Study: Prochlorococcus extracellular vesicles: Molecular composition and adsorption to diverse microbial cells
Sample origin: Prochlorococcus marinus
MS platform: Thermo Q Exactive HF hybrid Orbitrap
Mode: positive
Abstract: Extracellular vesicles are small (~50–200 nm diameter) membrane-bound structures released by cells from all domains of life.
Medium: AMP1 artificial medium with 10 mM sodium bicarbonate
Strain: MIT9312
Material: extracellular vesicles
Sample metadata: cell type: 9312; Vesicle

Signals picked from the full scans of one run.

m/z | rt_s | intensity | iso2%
150.051 | 1133 | 7.1e4 | -
323.967 | 1134 | 6.6e4 | -
104.082 | 1135 | 5.3e5 | -
172.133 | 1135 | 4.1e4 | -
180.113 | 1135 | 4.0e4 | -
271.008 | 1139 | 3.9e4 | -
432.238 | 1142 | 4.1e4 | -
505.901 | 1144 | 4.5e4 | -
107.061 | 1144 | 4.1e4 | -
437.909 | 1145 | 5.6e4 | -
194.085 | 1145 | 4.3e4 | -
621.807 | 1145 | 4.3e4 | -
115.059 | 1146 | 6.3e4 | -
164.930 | 1146 | 4.2e4 | -
438.905 | 1146 | 4.2e4 | -
95.025 | 1146 | 4.1e4 | -
181.052 | 1147 | 4.2e4 | -
163.123 | 1147 | 3.9e4 | -
520.877 | 1148 | 5.3e4 | -
162.103 | 1148 | 4.0e4 | -
210.072 | 1149 | 4.5e4 | -
113.046 | 1149 | 3.9e4 | -
223.977 | 1150 | 4.0e4 | -
363.946 | 1151 | 4.0e4 | -
212.074 | 1152 | 4.1e4 | -
158.027 | 1154 | 4.5e4 | -
444.910 | 1155 | 5.5e4 | -
298.957 | 1155 | 4.1e4 | -
521.846 | 1156 | 5.9e4 | -
208.039 | 1157 | 2.1e5 | -
141.014 | 1158 | 4.0e4 | -
152.039 | 1160 | 4.1e4 | -
438.905 | 1160 | 4.0e4 | -
118.062 | 1161 | 4.9e4 | -
167.062 | 1161 | 4.7e4 | -
209.052 | 1161 | 4.0e4 | -
635.786 | 1162 | 6.8e4 | -
142.119 | 1162 | 4.9e4 | -
232.119 | 1162 | 4.3e4 | -
271.283 | 1162 | 4.2e4 | -
